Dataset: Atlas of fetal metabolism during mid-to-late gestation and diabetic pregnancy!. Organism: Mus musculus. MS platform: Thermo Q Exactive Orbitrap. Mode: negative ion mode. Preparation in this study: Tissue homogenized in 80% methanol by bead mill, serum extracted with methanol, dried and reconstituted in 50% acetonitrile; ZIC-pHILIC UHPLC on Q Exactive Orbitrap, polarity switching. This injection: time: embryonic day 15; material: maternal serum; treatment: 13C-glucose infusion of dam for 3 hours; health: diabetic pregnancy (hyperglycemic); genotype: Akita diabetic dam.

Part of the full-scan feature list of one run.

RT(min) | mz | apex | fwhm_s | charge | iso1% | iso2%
10.77 | 167.052 | 1.7e4 | 82 | - | - | -
10.77 | 155.106 | 1.7e4 | 190 | - | - | -
10.82 | 191.040 | 1.7e5 | 20 | - | - | -
10.82 | 190.985 | 1.7e5 | 16 | - | - | -
10.82 | 190.981 | 1.6e5 | 20 | - | - | -
10.82 | 212.988 | 1.6e5 | 20 | - | - | -
10.82 | 230.998 | 1.2e5 | 20 | - | - | -
10.82 | 264.951 | 1.2e5 | 48 | - | - | -
10.82 | 191.037 | 1.2e5 | 20 | - | - | -
10.82 | 175.023 | 1.1e5 | 20 | - | - | -
10.82 | 162.956 | 6.5e4 | 267 | - | - | -
10.82 | 616.114 | 5.6e4 | 17 | - | - | -
10.82 | 244.963 | 5.5e4 | 400 | - | - | -
10.82 | 238.126 | 4.7e4 | 383 | - | - | -
10.82 | 199.169 | 4.4e4 | 400 | - | - | -
10.82 | 312.941 | 3.9e4 | 20 | - | - | -
10.82 | 526.947 | 3.8e4 | 17 | - | - | -
10.82 | 717.011 | 3.3e4 | 13 | - | - | -
10.82 | 232.987 | 3.1e4 | 23 | - | - | -
10.82 | 241.216 | 2.5e4 | 113 | - | - | -
10.82 | 105.036 | 1.7e4 | 374 | - | - | -
10.82 | 144.065 | 1.6e4 | 370 | - | - | -
10.82 | 141.090 | 1.5e4 | 184 | - | - | -
10.82 | 168.029 | 1.4e4 | 54 | - | - | -
10.82 | 102.026 | 1.3e4 | 174 | - | - | -
10.82 | 120.044 | 1.2e4 | 106 | - | - | -
10.88 | 427.008 | 1.4e5 | 23 | 1 | 22 | 10
10.88 | 189.123 | 9.6e4 | 20 | - | - | -
10.88 | 408.954 | 5.7e4 | 27 | - | - | -
10.88 | 94.991 | 5.4e4 | 23 | - | - | -
10.88 | 169.010 | 4.8e4 | 23 | - | - | -
10.88 | 525.987 | 3.4e4 | 16 | - | - | -
10.88 | 338.987 | 3.4e4 | 23 | - | - | -
10.88 | 442.982 | 2.9e4 | 23 | - | - | -
10.88 | 252.980 | 2.2e4 | 31 | - | - | -
10.88 | 261.148 | 1.6e4 | 377 | - | - | -
10.94 | 310.977 | 2.4e5 | 30 | 1 | 15 | -
10.94 | 228.974 | 7.8e4 | 37 | - | - | -
10.94 | 448.990 | 3.3e4 | 27 | - | - | -
10.94 | 370.943 | 1.9e4 | 34 | - | - | -
10.94 | 381.201 | 1.8e4 | 225 | - | - | -
10.94 | 230.985 | 1.8e4 | 168 | - | - | -
10.94 | 312.953 | 1.5e4 | 21 | - | - | -
10.94 | 326.951 | 1.4e4 | 21 | - | - | -
10.94 | 546.966 | 1.2e4 | 14 | - | - | -
10.99 | 131.081 | 3.0e5 | 24 | 1 | 7 | -
10.99 | 234.982 | 1.7e5 | 31 | - | - | -
10.99 | 332.959 | 9.9e4 | 27 | - | - | -
10.99 | 171.074 | 4.3e4 | 34 | - | - | -
10.99 | 424.088 | 3.8e4 | 27 | - | - | -
10.99 | 184.932 | 3.5e4 | 79 | - | - | -
10.99 | 250.956 | 3.4e4 | 28 | - | - | -
10.99 | 182.996 | 3.0e4 | 73 | - | - | -
10.99 | 246.990 | 2.6e4 | 21 | - | - | -
10.99 | 186.112 | 2.3e4 | 347 | - | - | -
10.99 | 345.090 | 2.1e4 | 10 | - | - | -
10.99 | 430.936 | 2.0e4 | 24 | - | - | -
10.99 | 345.077 | 1.4e4 | 14 | - | - | -
10.99 | 161.092 | 1.2e4 | 17 | - | - | -
11.05 | 251.040 | 8.6e4 | 17 | - | - | -
11.05 | 273.022 | 2.4e4 | 17 | - | - | -
11.05 | 354.941 | 2.1e4 | 31 | - | - | -
11.05 | 348.933 | 1.6e4 | 28 | - | - | -
11.11 | 94.991 | 5.8e4 | 14 | - | - | -
11.11 | 274.975 | 3.6e4 | 35 | - | - | -
11.11 | 254.912 | 1.8e4 | 83 | - | - | -
11.11 | 125.059 | 1.2e4 | 360 | - | - | -
11.16 | 117.018 | 7.0e4 | 48 | - | - | -
11.16 | 198.916 | 1.8e4 | 86 | - | - | -
11.28 | 182.898 | 9.3e4 | 28 | - | - | -
11.28 | 187.119 | 3.1e4 | 24 | - | - | -
11.28 | 276.894 | 1.5e4 | 83 | - | - | -
11.28 | 314.904 | 1.4e4 | 76 | - | - | -
11.34 | 386.032 | 2.7e4 | 21 | - | - | -
11.34 | 118.940 | 1.7e4 | 59 | - | - | -
11.40 | 159.112 | 1.3e5 | 21 | 1 | 7 | -
11.40 | 279.071 | 7.6e4 | 21 | - | - | -
11.40 | 199.105 | 4.4e4 | 21 | - | - | -
11.40 | 301.053 | 3.2e4 | 21 | - | - | -
11.40 | 243.095 | 3.2e4 | 21 | - | - | -
11.40 | 162.892 | 2.9e4 | 32 | - | - | -
11.40 | 265.077 | 2.6e4 | 21 | - | - | -
11.40 | 261.006 | 1.6e4 | 18 | - | - | -
11.40 | 156.893 | 1.6e4 | 28 | - | - | -
11.40 | 129.999 | 1.6e4 | 370 | - | - | -
11.40 | 242.871 | 1.5e4 | 28 | - | - | -
11.40 | 305.069 | 1.4e4 | 14 | - | - | -
11.40 | 341.046 | 1.2e4 | 14 | - | - | -
11.45 | 182.990 | 1.0e5 | 99 | - | - | -
11.45 | 183.030 | 6.5e4 | 18 | - | - | -
11.45 | 240.869 | 3.4e4 | 28 | - | - | -
11.45 | 237.870 | 2.4e4 | 28 | - | - | -
11.45 | 238.869 | 2.3e4 | 32 | - | - | -
11.45 | 234.871 | 2.3e4 | 28 | - | - | -
11.45 | 160.891 | 1.9e4 | 32 | - | - | -
11.45 | 159.892 | 1.7e4 | 32 | - | - | -
11.45 | 239.870 | 1.5e4 | 21 | - | - | -
11.45 | 236.869 | 1.2e4 | 25 | - | - | -
11.52 | 94.991 | 7.4e4 | 25 | - | - | -
11.52 | 294.903 | 1.5e4 | 53 | - | - | -
